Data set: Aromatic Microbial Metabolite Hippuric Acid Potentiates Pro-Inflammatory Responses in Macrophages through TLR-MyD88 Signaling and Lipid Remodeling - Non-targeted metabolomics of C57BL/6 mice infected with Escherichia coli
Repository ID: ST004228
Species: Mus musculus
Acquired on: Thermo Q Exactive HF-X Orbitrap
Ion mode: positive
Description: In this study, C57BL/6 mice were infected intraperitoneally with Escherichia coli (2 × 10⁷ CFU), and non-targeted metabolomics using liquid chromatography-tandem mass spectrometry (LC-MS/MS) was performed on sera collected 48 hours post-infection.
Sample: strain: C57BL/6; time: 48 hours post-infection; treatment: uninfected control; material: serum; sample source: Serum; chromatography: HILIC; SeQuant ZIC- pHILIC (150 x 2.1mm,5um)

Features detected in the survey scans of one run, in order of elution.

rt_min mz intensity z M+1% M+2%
4.73 61.0396 5.4e6 - - -
4.73 61.0363 8.9e5 - - -
4.77 121.0758 8.6e5 - - -
4.79 85.1324 6.8e6 - - -
4.79 195.1232 6.6e6 - - -
4.79 229.1553 5.9e6 1 11 -
4.79 121.0693 7.7e5 - - -
4.81 137.0461 2.0e6 - - -
4.81 121.0616 3.9e5 - - -
4.81 61.0338 3.6e5 - - -
4.83 62.0370 3.2e6 - - -
4.83 121.0681 5.8e5 - - -
4.92 62.0369 3.8e6 - - -
4.92 58.0654 4.2e5 - - -
4.94 229.1551 6.0e6 - - -
4.94 325.1544 6.7e5 - - -
4.94 121.0798 3.1e5 - - -
4.96 166.0866 4.0e6 - - -
4.98 62.0433 6.1e6 - - -
4.98 122.0693 2.6e6 - - -
4.98 78.0664 7.6e5 - - -
4.99 194.0850 1.8e6 - - -
5.01 121.0698 1.1e6 - - -
5.01 61.0374 8.8e5 - - -
5.03 61.0440 1.7e6 - - -
5.03 226.0826 1.3e6 1 10 -
5.03 129.1047 5.0e5 - - -
5.05 138.0495 9.9e5 - - -
5.05 159.0281 7.0e5 - - -
5.05 173.0789 4.9e5 - - -
5.07 250.1051 1.3e6 - - -
5.07 423.1834 5.9e5 1 17 -
5.09 167.0900 2.3e6 - - -
5.11 58.0655 8.4e5 - - -
5.11 227.1255 4.9e5 - - -
5.13 176.1139 5.9e6 - - -
5.14 240.1095 1.4e6 - - -
5.14 121.0621 4.0e5 - - -
5.16 149.0237 5.9e6 - - -
5.16 61.0436 8.0e5 - - -
5.18 103.0545 2.9e6 - - -
5.22 302.1252 3.3e6 1 15 -
5.22 166.0815 8.5e5 - - -
5.24 103.0545 4.9e6 - - -
5.26 58.0655 1.2e6 - - -
5.26 85.1342 8.1e5 - - -
5.28 190.0827 9.3e5 - - -
5.28 312.1523 5.3e5 - - -
5.28 178.0867 3.5e5 - - -
5.29 91.0545 1.9e6 - - -
5.31 344.2284 3.9e5 - - -
5.31 207.1131 3.4e5 - - -
5.33 520.3406 2.3e6 - - -
5.33 496.3405 2.0e6 - - -
5.33 298.1151 7.6e5 - - -
5.33 219.1708 6.8e5 - - -
5.33 522.3566 5.2e5 - - -
5.33 544.3404 4.4e5 - - -
5.33 87.1367 3.9e5 - - -
5.33 153.0663 3.8e5 - - -
5.33 134.0604 3.8e5 - - -
5.33 95.0606 3.6e5 - - -
5.33 405.2221 3.5e5 - - -
5.33 138.1029 3.3e5 - - -
5.35 141.1138 4.9e6 - - -
5.35 118.0654 2.0e6 - - -
5.35 58.0655 1.4e6 - - -
5.37 151.1445 3.7e6 1 9 -
5.37 301.1399 3.5e5 - - -
5.39 66.1156 1.1e6 - - -
5.39 144.0812 1.1e6 - - -
5.39 228.2273 3.3e5 - - -
5.41 160.2010 5.3e6 1 7 -
5.41 77.0792 3.0e6 - - -
5.41 68.1297 1.5e6 - - -
5.41 111.0814 1.3e6 - - -
5.41 300.2022 5.9e5 - - -
5.41 86.1294 5.0e5 - - -
5.41 106.0866 5.0e5 - - -
5.43 114.0917 5.4e6 - - -
5.43 131.0495 2.1e6 1 10 -
5.43 169.2574 1.9e6 - - -
5.43 118.0655 1.8e6 1 11 20
5.43 128.1016 1.4e6 - - -
5.43 84.1262 9.5e5 - - -
5.43 89.0600 9.4e5 - - -
5.43 59.0733 8.6e5 - - -
5.43 377.1746 8.1e5 - - -
5.43 276.1810 4.6e5 - - -
5.43 380.2566 4.0e5 - - -
5.43 186.0878 3.7e5 - - -
5.43 105.0702 3.7e5 - - -
5.43 341.1930 3.4e5 - - -
5.44 107.0495 2.3e6 - - -
5.44 271.1405 5.6e5 - - -
5.44 121.0779 3.9e5 - - -
5.46 331.1658 1.0e6 1 31 -
5.46 133.0862 6.3e5 - - -
5.46 166.0935 4.9e5 - - -
5.46 188.0687 3.8e5 - - -
5.46 212.1016 3.7e5 - - -
5.46 190.0867 3.4e5 - - -
5.46 212.0593 3.3e5 - - -
5.48 175.1106 3.8e6 - - -
5.48 166.0834 1.9e6 - - -
5.48 149.0601 1.8e6 - - -
5.48 404.2185 1.2e6 - - -
5.48 167.0839 8.4e5 - - -
5.48 166.1040 7.1e5 - - -
5.48 207.1133 6.2e5 - - -
5.48 93.0702 5.1e5 - - -
5.48 221.0926 4.9e5 - - -
5.48 140.0797 3.9e5 - - -
5.48 176.1096 3.7e5 - - -
5.48 218.1109 3.3e5 - - -
5.48 120.0917 3.3e5 - - -
5.50 141.1138 5.5e6 - - -
5.50 61.0436 6.8e5 - - -
5.50 85.1387 4.6e5 - - -
5.52 166.0775 4.1e5 - - -
5.52 176.1185 3.8e5 - - -
5.54 61.0391 2.3e6 - - -
5.56 88.0760 3.8e6 - - -
5.56 166.0800 6.9e5 - - -
5.56 166.0944 6.2e5 - - -
5.56 166.1053 4.0e5 - - -
5.58 166.0920 6.3e5 - - -
5.58 137.0812 4.4e5 - - -
5.58 354.1664 3.7e5 - - -
5.59 168.1234 6.3e6 - - -
5.59 496.3404 2.1e6 - - -
5.59 155.0455 4.9e5 - - -
5.59 163.0758 4.3e5 - - -
5.61 103.0545 6.7e6 - - -
5.61 107.0705 3.9e5 - - -
5.65 198.0878 3.9e6 1 9 -
5.65 141.0662 3.2e6 1 7 -
5.65 455.1891 9.7e5 1 29 -
5.65 139.0506 3.5e5 - - -
5.65 249.1854 3.4e5 - - -
5.67 114.0917 6.1e6 - - -
5.67 85.0287 2.0e6 - - -
5.67 184.0643 6.5e5 - - -
5.67 166.1442 6.3e5 - - -
5.67 229.1017 5.4e5 - - -
5.67 111.0669 3.8e5 - - -
5.67 110.0716 3.6e5 - - -
5.69 121.0845 5.0e6 - - -
5.71 520.3406 3.0e6 - - -
5.71 118.0962 8.5e5 - - -
5.71 123.0556 6.6e5 - - -
5.71 108.0480 4.1e5 - - -
5.73 228.0983 5.8e6 - - -
5.73 199.1698 4.7e5 - - -
5.73 113.0478 3.4e5 - - -
5.74 304.2487 7.2e5 - - -
5.76 84.0811 6.6e5 - - -
5.76 112.0872 5.6e5 - - -
5.78 280.1628 5.8e5 - - -
5.78 155.1070 4.9e5 - - -
5.78 292.1507 4.1e5 - - -
5.78 74.0602 3.2e5 - - -
5.80 496.3405 4.7e6 1 25 -
5.80 522.3565 1.3e6 - - -
5.80 524.3719 1.3e6 - - -
5.80 115.0870 7.4e5 - - -
5.80 267.1344 7.3e5 - - -
5.80 204.1448 6.5e5 - - -
5.80 136.1053 4.3e5 - - -
5.80 172.0972 4.3e5 - - -
5.80 225.1318 3.8e5 - - -
5.80 122.0603 3.2e5 - - -
5.82 179.0052 1.6e6 - - -
5.82 117.7140 7.7e5 - - -
5.82 244.1118 4.5e5 - - -
5.84 520.3407 5.3e6 1 23 -
5.84 193.1340 4.2e5 - - -
5.84 162.0765 3.5e5 - - -
5.84 228.1963 3.4e5 - - -
5.86 51.0304 5.8e6 - - -
5.86 258.1089 8.1e5 - - -
5.86 148.0971 5.0e5 - - -
5.86 180.1599 3.6e5 - - -
5.88 118.0755 3.3e6 - - -
5.88 204.0991 1.3e6 - - -
5.88 126.0665 8.9e5 - - -
5.88 326.3785 6.0e5 - - -
5.88 111.0556 5.3e5 - - -
5.88 338.3420 5.3e5 - - -
5.88 342.2029 4.7e5 - - -
5.89 241.1551 2.3e6 1 15 -
5.89 220.1183 1.3e6 - - -
5.89 174.1129 7.2e5 - - -
5.89 152.0710 5.8e5 - - -
5.89 191.1111 4.0e5 - - -
5.91 262.1653 3.7e6 - - -
5.91 142.1173 4.7e5 - - -
5.91 445.1654 4.5e5 - - -
5.91 420.3196 4.5e5 - - -
5.93 149.1176 1.3e6 - - -
